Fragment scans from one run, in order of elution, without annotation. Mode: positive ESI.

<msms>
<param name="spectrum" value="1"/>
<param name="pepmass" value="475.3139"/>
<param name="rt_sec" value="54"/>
<MZ>168.081 185.110 321.206 136.052 339.219 153.080 180.082 169.085 322.211 340.223 109.074 186.113 134.073 137.055 198.167 127.086 277.142 155.085</MZ>
<rel>1.000 0.646 0.432 0.406 0.368 0.146 0.127 0.119 0.098 0.089 0.081 0.067 0.058 0.051 0.047 0.046 0.036 0.020</rel>
</msms>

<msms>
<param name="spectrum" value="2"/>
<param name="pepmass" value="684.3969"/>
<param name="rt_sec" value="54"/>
<MZ>684.395 682.424 525.304 338.198 526.308 622.023 499.284 398.236 369.172 571.320 570.327 538.997 495.261 287.099 382.185 540.001 219.160 407.224</MZ>
<rel>1.000 0.053 0.048 0.025 0.025 0.023 0.019 0.018 0.013 0.013 0.011 0.009 0.009 0.009 0.009 0.008 0.008 0.008</rel>
</msms>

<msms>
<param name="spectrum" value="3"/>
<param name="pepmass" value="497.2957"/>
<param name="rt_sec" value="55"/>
<MZ>497.296 343.191 361.202 344.194 362.204 495.278 345.201 363.204</MZ>
<rel>1.000 0.194 0.149 0.041 0.040 0.033 0.010 0.006</rel>
</msms>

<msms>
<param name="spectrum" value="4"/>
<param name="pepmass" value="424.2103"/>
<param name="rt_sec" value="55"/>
<MZ>152.031 208.063 153.038 154.046 107.022 194.045 161.074 232.064 180.065 209.068 180.029 226.075 182.044 168.026 166.048 184.026 105.043 246.080 118.039 190.048 91.024 164.029 181.035 165.038 204.067 276.092 129.046 424.206</MZ>
<rel>1.000 0.733 0.489 0.354 0.299 0.297 0.225 0.219 0.214 0.180 0.124 0.123 0.112 0.102 0.088 0.079 0.077 0.077 0.073 0.070 0.064 0.060 0.059 0.058 0.057 0.057 0.056 0.056</rel>
</msms>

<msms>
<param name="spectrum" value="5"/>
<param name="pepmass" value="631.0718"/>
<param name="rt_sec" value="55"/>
<MZ>595.094 597.091 596.096 466.103 468.102 598.095 467.105 631.065 394.043 278.035 551.100 385.043 407.028</MZ>
<rel>1.000 0.375 0.245 0.188 0.089 0.074 0.051 0.049 0.034 0.030 0.028 0.023 0.020</rel>
</msms>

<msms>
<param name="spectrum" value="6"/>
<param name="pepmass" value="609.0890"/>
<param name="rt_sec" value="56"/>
<MZ>214.036 385.045 367.037 171.987 196.024 189.999 312.985 238.040 386.050 207.018 215.037 609.085 107.059 153.975 178.012 172.988 368.045 353.162 555.106 591.079 369.029 593.086 173.981 220.084 573.112 195.997 197.027 305.028</MZ>
<rel>1.000 0.536 0.480 0.341 0.336 0.170 0.113 0.085 0.077 0.070 0.066 0.057 0.054 0.052 0.051 0.049 0.049 0.047 0.047 0.047 0.041 0.038 0.038 0.035 0.035 0.035 0.032 0.032</rel>
</msms>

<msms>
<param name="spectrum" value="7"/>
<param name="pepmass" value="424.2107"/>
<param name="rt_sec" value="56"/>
<MZ>152.031 208.062 153.038 154.046 194.046 107.022 232.065 161.075 209.067 180.028 182.045 180.064 168.026 226.073 105.042 181.035 169.036 119.046 81.003 79.023 166.047 95.018 150.015 276.094 246.081 85.034 210.072 195.051</MZ>
<rel>1.000 0.643 0.462 0.357 0.342 0.259 0.199 0.189 0.182 0.181 0.179 0.173 0.168 0.115 0.110 0.100 0.100 0.091 0.083 0.078 0.078 0.076 0.075 0.073 0.072 0.064 0.060 0.058</rel>
</msms>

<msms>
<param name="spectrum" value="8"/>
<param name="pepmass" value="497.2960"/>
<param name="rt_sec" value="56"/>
<MZ>497.295 343.191 361.203 495.280 344.196 362.209 341.170 494.270 342.188 181.034 180.026 457.252 359.183</MZ>
<rel>1.000 0.192 0.149 0.043 0.040 0.020 0.010 0.009 0.008 0.007 0.006 0.006 0.005</rel>
</msms>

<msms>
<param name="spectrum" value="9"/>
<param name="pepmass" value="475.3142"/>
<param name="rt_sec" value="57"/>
<MZ>168.082 185.109 136.052 321.208 339.219 180.082 153.079 169.087 277.141 109.075 198.168 186.113 322.214 137.054 95.055 105.042 154.085 127.087 377.279 134.075 340.225 460.218 289.182 135.055 159.095 398.220 202.100</MZ>
<rel>1.000 0.597 0.431 0.419 0.397 0.234 0.144 0.127 0.113 0.109 0.087 0.078 0.078 0.069 0.057 0.057 0.055 0.054 0.054 0.050 0.050 0.048 0.048 0.047 0.046 0.043 0.042</rel>
</msms>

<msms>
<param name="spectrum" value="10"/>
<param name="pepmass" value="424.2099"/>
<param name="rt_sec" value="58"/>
<MZ>152.030 208.063 153.038 154.047 161.074 194.045 107.022 232.064 180.065 168.025 180.030 226.074 181.035 246.081 220.064 118.039 119.048 166.047 91.023 179.054 209.067 182.044 178.049 184.024 204.068 111.017 276.095 135.021</MZ>
<rel>1.000 0.776 0.596 0.365 0.280 0.256 0.225 0.223 0.185 0.170 0.151 0.131 0.125 0.125 0.097 0.088 0.086 0.086 0.084 0.082 0.081 0.081 0.080 0.079 0.077 0.074 0.066 0.064</rel>
</msms>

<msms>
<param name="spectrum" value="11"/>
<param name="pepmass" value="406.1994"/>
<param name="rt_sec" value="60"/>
<MZ>152.030 232.064 356.160 194.046 161.075 208.061 107.021 182.045 81.038 246.081 288.095 388.184 338.151 153.036 374.170 233.067 230.084 181.036 270.082 111.017 154.047 180.029 108.024 79.024 154.025 357.161 370.176 162.080</MZ>
<rel>1.000 0.944 0.445 0.426 0.383 0.315 0.158 0.152 0.126 0.124 0.113 0.111 0.107 0.100 0.098 0.095 0.090 0.088 0.085 0.084 0.080 0.075 0.069 0.068 0.065 0.064 0.061 0.060</rel>
</msms>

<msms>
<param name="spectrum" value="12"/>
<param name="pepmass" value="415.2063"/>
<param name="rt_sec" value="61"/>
<MZ>119.059 120.062 135.056 107.058 91.024 104.034 133.039</MZ>
<rel>1.000 0.128 0.123 0.082 0.046 0.020 0.020</rel>
</msms>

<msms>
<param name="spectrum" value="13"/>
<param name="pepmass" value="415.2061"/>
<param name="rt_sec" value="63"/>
<MZ>119.059 107.058 135.056 120.064 91.024 133.040 117.042</MZ>
<rel>1.000 0.143 0.121 0.077 0.035 0.025 0.021</rel>
</msms>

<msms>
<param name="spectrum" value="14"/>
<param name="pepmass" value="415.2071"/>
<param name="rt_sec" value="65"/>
<MZ>119.060 135.055 107.056 120.064 105.043 331.209 121.075 170.044 136.060 162.032 317.151</MZ>
<rel>1.000 0.121 0.102 0.078 0.073 0.065 0.042 0.034 0.033 0.033 0.031</rel>
</msms>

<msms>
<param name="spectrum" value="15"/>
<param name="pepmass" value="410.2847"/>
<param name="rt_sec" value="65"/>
<MZ>226.200 170.134 156.118 142.099 195.156 177.145 125.070 196.161 97.073 139.088 227.205 114.063 171.136 83.020 208.062 152.033 111.054 111.090 178.147 157.120 139.050 128.082 121.077 107.061</MZ>
<rel>1.000 0.403 0.296 0.238 0.178 0.142 0.129 0.107 0.087 0.085 0.082 0.071 0.069 0.068 0.063 0.056 0.055 0.054 0.051 0.049 0.047 0.046 0.044 0.041</rel>
</msms>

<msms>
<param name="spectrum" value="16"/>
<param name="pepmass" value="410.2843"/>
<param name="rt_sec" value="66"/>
<MZ>226.201 142.101 156.118 170.131 227.203 95.056 159.095 195.154 177.142 194.048 135.093 208.062 85.071 139.092 180.071 129.045 145.078 145.044 161.078 107.056 133.947 105.041 123.023 125.070 146.043</MZ>
<rel>1.000 0.281 0.277 0.230 0.187 0.140 0.124 0.124 0.104 0.078 0.074 0.073 0.070 0.068 0.067 0.063 0.063 0.062 0.059 0.058 0.058 0.057 0.055 0.055 0.055</rel>
</msms>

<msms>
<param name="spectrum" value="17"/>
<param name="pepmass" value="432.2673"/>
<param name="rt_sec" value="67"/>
<MZ>207.045 432.265 248.184 208.048 105.042 109.039 430.240 430.201 98.948</MZ>
<rel>1.000 0.548 0.318 0.100 0.070 0.066 0.065 0.058 0.049</rel>
</msms>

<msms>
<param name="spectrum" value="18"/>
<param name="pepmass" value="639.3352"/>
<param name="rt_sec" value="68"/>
<MZ>577.333 395.198 578.335 639.334 595.345 464.268 596.348 213.058 413.209 396.202 579.342 183.044 385.231 465.275 559.324 496.262 463.264 214.065 141.029 185.133 435.232 307.141 482.281 481.273 602.015 449.243 365.185 279.116</MZ>
<rel>1.000 0.565 0.363 0.257 0.219 0.170 0.136 0.132 0.093 0.092 0.090 0.088 0.063 0.050 0.048 0.048 0.046 0.043 0.042 0.042 0.040 0.037 0.035 0.034 0.033 0.033 0.032 0.030</rel>
</msms>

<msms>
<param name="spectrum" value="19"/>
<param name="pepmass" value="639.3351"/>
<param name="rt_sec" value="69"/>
<MZ>577.333 395.198 578.338 595.345 639.337 464.270 213.056 396.201 183.043 413.208 596.349 463.262 579.334 365.187 327.133 465.274 496.262 482.283 385.229 414.212 435.230 199.040 141.028 383.200 597.352 559.322 185.134 307.142</MZ>
<rel>1.000 0.617 0.338 0.271 0.225 0.168 0.164 0.151 0.136 0.133 0.098 0.087 0.077 0.064 0.055 0.054 0.047 0.044 0.040 0.038 0.037 0.035 0.032 0.031 0.030 0.028 0.028 0.027</rel>
</msms>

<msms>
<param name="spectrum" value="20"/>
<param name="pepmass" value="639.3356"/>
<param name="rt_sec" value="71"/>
<MZ>577.334 395.198 578.338 595.344 639.336 183.044 213.057 464.269 396.202 413.209 463.263 596.348 579.341 365.184 465.274 496.259 199.041 181.067 482.281 335.173 559.326 309.120 435.231 383.200 481.271 214.061 602.023 246.058</MZ>
<rel>1.000 0.626 0.344 0.283 0.222 0.197 0.160 0.135 0.127 0.107 0.086 0.086 0.068 0.056 0.052 0.049 0.042 0.041 0.040 0.039 0.037 0.037 0.036 0.035 0.033 0.031 0.030 0.030</rel>
</msms>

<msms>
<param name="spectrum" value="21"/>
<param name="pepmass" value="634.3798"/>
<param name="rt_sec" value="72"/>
<MZ>577.333 395.200 225.096 595.345 207.082 464.274 213.057 181.101 226.100 413.211 165.070 183.042 496.263 463.265 163.092 105.042 435.233 389.230 390.228 482.276 383.198 214.065 147.098 631.317 109.073 575.314 121.074 559.326</MZ>
<rel>1.000 0.558 0.437 0.305 0.219 0.177 0.177 0.142 0.135 0.129 0.096 0.095 0.090 0.089 0.079 0.079 0.078 0.076 0.076 0.074 0.071 0.062 0.057 0.054 0.052 0.051 0.051 0.049</rel>
</msms>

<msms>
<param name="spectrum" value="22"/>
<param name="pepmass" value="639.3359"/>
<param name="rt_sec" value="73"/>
<MZ>577.334 395.199 578.337 595.343 639.335 464.269 183.044 396.200 213.056 413.210 596.349 463.261 365.186 579.338 465.270 482.280 383.197 385.229 496.262 505.278 214.064 141.030 449.246 559.319 199.039 309.121 435.229 481.270</MZ>
<rel>1.000 0.667 0.330 0.272 0.236 0.176 0.161 0.154 0.123 0.116 0.112 0.088 0.077 0.074 0.061 0.057 0.055 0.050 0.044 0.042 0.041 0.039 0.033 0.033 0.033 0.032 0.032 0.028</rel>
</msms>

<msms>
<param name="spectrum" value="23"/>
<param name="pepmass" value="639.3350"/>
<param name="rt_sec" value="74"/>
<MZ>577.333 395.199 595.345 578.336 639.334 213.057 413.209 396.201 183.045 596.346 463.264 579.336 464.269 559.320 465.275 365.180 385.234 482.280 602.020 496.259 214.062 363.206 197.061 309.119 335.177 622.028 139.050 141.028</MZ>
<rel>1.000 0.651 0.357 0.275 0.215 0.198 0.141 0.134 0.101 0.099 0.090 0.082 0.078 0.062 0.061 0.050 0.046 0.045 0.043 0.043 0.042 0.041 0.039 0.038 0.038 0.035 0.034 0.028</rel>
</msms>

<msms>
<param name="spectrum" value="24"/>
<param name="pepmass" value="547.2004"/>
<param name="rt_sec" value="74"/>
<MZ>547.200 325.019 223.036 529.189 319.136 245.146 485.201 503.206 348.163 327.015 530.194 281.026 326.023 486.201 406.084 249.015 352.031 400.197 251.030 293.154 504.219 259.096 349.163 445.217 488.199 493.997 545.340 203.979</MZ>
<rel>1.000 0.253 0.046 0.044 0.040 0.037 0.035 0.035 0.030 0.026 0.023 0.023 0.022 0.021 0.018 0.015 0.014 0.014 0.013 0.012 0.009 0.009 0.009 0.009 0.009 0.008 0.008 0.008</rel>
</msms>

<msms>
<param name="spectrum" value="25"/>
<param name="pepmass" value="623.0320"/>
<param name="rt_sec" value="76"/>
<MZ>623.032 540.004 477.986 558.015 393.964 475.991 455.983 413.971 415.967 331.945 541.007 351.952 289.932 457.979 353.947 125.966 373.957 291.928 287.937 559.020 395.961 329.948 290.917</MZ>
<rel>1.000 0.869 0.340 0.282 0.210 0.198 0.167 0.129 0.120 0.105 0.098 0.084 0.057 0.057 0.041 0.040 0.038 0.038 0.037 0.037 0.035 0.035 0.034</rel>
</msms>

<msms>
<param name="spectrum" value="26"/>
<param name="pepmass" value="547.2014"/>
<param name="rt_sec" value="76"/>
<MZ>547.200 325.021 529.190 326.024 319.138 223.037 485.201 503.215 293.151 494.003 327.015 406.077 530.191 486.199 249.016 487.197 251.031 281.030 245.147 303.136 259.090 320.147 348.165 400.200 427.206 287.163 445.228 304.139</MZ>
<rel>1.000 0.290 0.066 0.059 0.057 0.047 0.045 0.030 0.029 0.024 0.024 0.024 0.022 0.017 0.017 0.015 0.014 0.014 0.013 0.013 0.012 0.012 0.011 0.011 0.011 0.010 0.010 0.010</rel>
</msms>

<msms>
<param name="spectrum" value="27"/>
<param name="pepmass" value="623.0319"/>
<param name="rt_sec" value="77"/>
<MZ>623.032 540.005 477.987 558.015 393.964 475.990 455.984 415.967 413.972 331.944 541.006 351.951 289.932 457.980 395.959 353.948 287.936 373.957 269.924 291.928 478.983 311.937 290.917 329.949 125.966 333.940 559.018</MZ>
<rel>1.000 0.916 0.351 0.277 0.221 0.204 0.195 0.133 0.127 0.118 0.100 0.093 0.082 0.053 0.046 0.045 0.042 0.042 0.041 0.041 0.039 0.039 0.038 0.037 0.037 0.035 0.034</rel>
</msms>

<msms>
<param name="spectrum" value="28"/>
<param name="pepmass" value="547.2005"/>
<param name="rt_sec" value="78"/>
<MZ>547.201 325.019 529.190 485.201 319.135 245.148 326.025 530.191 503.212 223.036 352.036 293.155 320.134 251.031 486.203 400.197 406.077 427.207 179.040 327.017 348.162 531.191 224.033 218.133 504.218 233.022 402.124 494.002</MZ>
<rel>1.000 0.259 0.077 0.068 0.064 0.053 0.046 0.033 0.032 0.030 0.029 0.027 0.022 0.021 0.018 0.016 0.016 0.016 0.015 0.014 0.013 0.012 0.012 0.011 0.011 0.010 0.010 0.010</rel>
</msms>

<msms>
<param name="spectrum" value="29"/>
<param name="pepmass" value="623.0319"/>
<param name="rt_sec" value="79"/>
<MZ>623.032 540.004 477.986 558.016 393.964 475.990 455.984 413.972 415.967 331.945 541.007 351.952 457.979 289.932 353.947 395.959 329.949 333.941 478.984 269.924 290.916 291.928 373.958</MZ>
<rel>1.000 0.837 0.320 0.277 0.202 0.195 0.161 0.117 0.105 0.102 0.093 0.076 0.063 0.056 0.046 0.043 0.041 0.039 0.038 0.037 0.036 0.035 0.035</rel>
</msms>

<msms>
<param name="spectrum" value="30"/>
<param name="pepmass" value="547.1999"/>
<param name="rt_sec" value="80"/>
<MZ>547.201 325.020 223.034 326.019 529.193 245.148 348.159 503.207 485.200 327.020 319.137 349.163 530.186 486.201 494.011 310.997 188.085</MZ>
<rel>1.000 0.277 0.074 0.051 0.050 0.047 0.044 0.039 0.039 0.035 0.032 0.030 0.025 0.018 0.017 0.015 0.014</rel>
</msms>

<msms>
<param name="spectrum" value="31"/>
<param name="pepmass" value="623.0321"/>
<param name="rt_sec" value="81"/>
<MZ>623.032 540.005 477.987 558.016 475.990 393.965 455.984 413.971 415.967 331.945 541.007 351.952 457.979 289.933 269.925 353.949 478.985 287.936 373.957 333.942</MZ>
<rel>1.000 0.892 0.327 0.288 0.208 0.205 0.167 0.133 0.127 0.111 0.094 0.086 0.068 0.063 0.046 0.042 0.041 0.040 0.039 0.038</rel>
</msms>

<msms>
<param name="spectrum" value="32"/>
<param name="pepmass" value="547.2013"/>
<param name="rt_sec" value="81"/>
<MZ>547.201 325.021 319.135 348.161 503.206 445.214 486.203 530.192 352.035 494.001 485.197 529.203 519.209</MZ>
<rel>1.000 0.284 0.080 0.072 0.054 0.043 0.040 0.039 0.037 0.035 0.035 0.035 0.034</rel>
</msms>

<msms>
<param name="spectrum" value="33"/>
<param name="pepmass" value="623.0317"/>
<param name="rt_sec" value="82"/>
<MZ>623.031 540.004 477.986 558.016 393.964 475.990 455.984 415.967 413.971 331.944 541.007 351.953 289.931 457.979 373.958 290.918 395.960 269.925 333.940 125.966 353.948 287.936 311.937 478.986</MZ>
<rel>1.000 0.889 0.319 0.284 0.211 0.202 0.175 0.137 0.122 0.118 0.104 0.083 0.063 0.058 0.045 0.040 0.037 0.037 0.037 0.037 0.036 0.036 0.035 0.035</rel>
</msms>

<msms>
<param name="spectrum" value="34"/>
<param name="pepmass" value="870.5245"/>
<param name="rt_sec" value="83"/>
<MZ>134.072 583.337 584.339 180.082 135.074 422.248 333.197 351.209 565.325 237.134 201.109 449.274 346.203 585.343 329.180 347.191 404.237 219.125</MZ>
<rel>1.000 0.464 0.185 0.110 0.080 0.071 0.071 0.050 0.048 0.048 0.037 0.037 0.036 0.029 0.026 0.026 0.025 0.024</rel>
</msms>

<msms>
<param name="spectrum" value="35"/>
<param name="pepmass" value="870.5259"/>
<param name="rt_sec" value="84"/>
<MZ>134.072 583.336 584.341 180.083 135.075 333.197 565.325 449.274 237.134 351.207 219.121 654.381 601.374 585.340 422.251 346.205 347.191 201.112 566.327 450.269 329.178</MZ>
<rel>1.000 0.552 0.209 0.165 0.110 0.062 0.060 0.047 0.045 0.044 0.037 0.034 0.034 0.033 0.032 0.031 0.030 0.028 0.028 0.021 0.021</rel>
</msms>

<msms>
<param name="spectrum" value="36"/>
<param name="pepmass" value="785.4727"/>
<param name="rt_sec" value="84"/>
<MZ>134.072 583.336 584.339 180.082 135.076 364.217 351.206 219.121 333.197 237.134 201.109 422.248 565.321 365.219 585.344</MZ>
<rel>1.000 0.272 0.118 0.106 0.101 0.074 0.060 0.043 0.043 0.034 0.034 0.032 0.031 0.031 0.029</rel>
</msms>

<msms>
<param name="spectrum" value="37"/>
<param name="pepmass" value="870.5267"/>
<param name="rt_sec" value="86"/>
<MZ>134.072 583.337 584.341 180.083 135.076 422.250 565.327 351.209 333.198 585.345 449.270 237.133 329.178 219.123 201.109 346.203 347.191 654.377 601.376</MZ>
<rel>1.000 0.468 0.187 0.153 0.105 0.064 0.061 0.054 0.052 0.044 0.039 0.037 0.033 0.028 0.026 0.024 0.024 0.022 0.020</rel>
</msms>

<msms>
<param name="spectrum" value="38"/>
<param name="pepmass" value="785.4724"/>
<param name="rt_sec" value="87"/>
<MZ>134.073 583.336 135.075 584.341 180.083 364.214 333.196 351.207 422.248 237.134 219.123 565.330 119.047 191.127 566.331 201.110 585.349</MZ>
<rel>1.000 0.319 0.124 0.109 0.108 0.095 0.088 0.058 0.047 0.039 0.031 0.024 0.023 0.022 0.021 0.020 0.020</rel>
</msms>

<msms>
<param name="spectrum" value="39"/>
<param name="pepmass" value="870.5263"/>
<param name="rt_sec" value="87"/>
<MZ>134.072 583.337 584.339 180.083 135.076 333.198 422.249 565.328 237.134 351.207 449.271 219.123 201.109 585.343 329.177 654.375 346.202</MZ>
<rel>1.000 0.416 0.143 0.119 0.108 0.055 0.047 0.045 0.039 0.036 0.035 0.032 0.029 0.029 0.027 0.026 0.023</rel>
</msms>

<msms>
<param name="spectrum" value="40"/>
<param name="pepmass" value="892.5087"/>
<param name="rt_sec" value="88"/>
<MZ>892.509 807.457 808.457 809.459 134.072 694.371 584.337 810.464 695.375 585.335 789.447 180.083 761.437 890.488</MZ>
<rel>1.000 0.639 0.301 0.076 0.040 0.033 0.023 0.022 0.021 0.019 0.019 0.017 0.016 0.014</rel>
</msms>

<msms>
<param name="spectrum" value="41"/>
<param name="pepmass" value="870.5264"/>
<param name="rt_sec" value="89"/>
<MZ>134.072 583.337 584.340 180.082 135.076 333.197 565.324 449.272 422.249 237.134 585.343 219.122 351.209 347.190 201.110 329.177 404.238 654.381 346.205</MZ>
<rel>1.000 0.441 0.180 0.137 0.102 0.061 0.049 0.048 0.047 0.042 0.040 0.037 0.036 0.029 0.027 0.023 0.022 0.021 0.021</rel>
</msms>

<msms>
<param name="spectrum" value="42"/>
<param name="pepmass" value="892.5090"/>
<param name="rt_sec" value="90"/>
<MZ>892.508 807.456 808.459 809.462 134.071 890.499 583.334 694.369 761.456 605.347 584.342 623.354 621.346 624.365 135.077 585.337</MZ>
<rel>1.000 0.672 0.348 0.095 0.051 0.031 0.029 0.024 0.023 0.022 0.021 0.021 0.017 0.015 0.014 0.014</rel>
</msms>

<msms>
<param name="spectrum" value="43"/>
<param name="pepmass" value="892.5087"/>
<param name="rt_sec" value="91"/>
<MZ>892.508 807.455 808.459 623.355 809.451 134.072 890.496 694.367 761.446 309.163 584.346 621.347 180.079 605.347 762.462 807.373</MZ>
<rel>1.000 0.768 0.362 0.068 0.067 0.065 0.061 0.030 0.025 0.024 0.024 0.020 0.020 0.020 0.018 0.015</rel>
</msms>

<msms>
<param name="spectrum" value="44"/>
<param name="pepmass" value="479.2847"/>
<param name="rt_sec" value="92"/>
<MZ>479.285 343.191 344.192 168.082 323.224 185.109 136.052 309.160 339.219 153.079 327.177 291.157 340.228 137.053 324.228 345.198</MZ>
<rel>1.000 0.235 0.051 0.041 0.030 0.028 0.019 0.013 0.012 0.010 0.009 0.007 0.006 0.006 0.006 0.005</rel>
</msms>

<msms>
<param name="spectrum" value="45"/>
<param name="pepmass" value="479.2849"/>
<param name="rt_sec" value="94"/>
<MZ>479.285 343.191 344.194 185.109 168.080 323.222 345.196 339.218 136.052 477.271 327.157</MZ>
<rel>1.000 0.260 0.049 0.020 0.015 0.011 0.009 0.008 0.007 0.007 0.005</rel>
</msms>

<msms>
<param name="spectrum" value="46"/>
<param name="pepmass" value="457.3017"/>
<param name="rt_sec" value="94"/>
<MZ>168.081 185.109 136.051 321.207 153.080 322.211 169.086 186.113 137.056 95.058 109.074 289.178</MZ>
<rel>1.000 0.582 0.576 0.551 0.154 0.122 0.113 0.078 0.058 0.024 0.022 0.021</rel>
</msms>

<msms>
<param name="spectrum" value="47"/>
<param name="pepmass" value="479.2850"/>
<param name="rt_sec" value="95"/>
<MZ>479.284 343.191 344.194 185.108 477.271 345.199 168.081 309.163 136.051 137.054 328.172</MZ>
<rel>1.000 0.246 0.044 0.012 0.011 0.009 0.008 0.007 0.006 0.006 0.005</rel>
</msms>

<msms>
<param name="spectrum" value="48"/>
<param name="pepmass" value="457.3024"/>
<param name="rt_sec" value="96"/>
<MZ>168.081 136.052 321.208 185.110 153.081 322.210 169.084 186.113 137.056 109.073 289.177</MZ>
<rel>1.000 0.560 0.556 0.542 0.160 0.134 0.102 0.085 0.047 0.027 0.024</rel>
</msms>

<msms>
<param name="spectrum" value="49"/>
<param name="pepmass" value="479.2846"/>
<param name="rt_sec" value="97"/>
<MZ>479.285 343.191 344.192 291.152 327.162 309.164 477.257 345.194</MZ>
<rel>1.000 0.236 0.045 0.008 0.007 0.006 0.006 0.006</rel>
</msms>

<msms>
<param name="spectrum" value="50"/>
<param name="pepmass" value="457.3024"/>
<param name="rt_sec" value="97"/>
<MZ>168.082 321.208 136.051 185.110 169.085 322.212 153.080 186.112 137.054 289.178 109.074 95.055</MZ>
<rel>1.000 0.627 0.621 0.575 0.149 0.128 0.114 0.085 0.055 0.051 0.042 0.032</rel>
</msms>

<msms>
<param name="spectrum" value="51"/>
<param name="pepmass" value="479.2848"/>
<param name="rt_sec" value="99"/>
<MZ>479.285 343.191 344.195 345.197 477.266 309.159 341.171 327.162</MZ>
<rel>1.000 0.250 0.059 0.008 0.007 0.007 0.007 0.007</rel>
</msms>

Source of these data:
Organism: Lyngbya sp.
Mass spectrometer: impact HD
Latitude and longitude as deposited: 10.41 S, 150.63 E
Extract: dichloromethane-methanol (2:1)
Material: cyanobacterial biomass
Shrimp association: shrimp
Setting: Papua New Guinea
Data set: Moorena bouillonii extracts
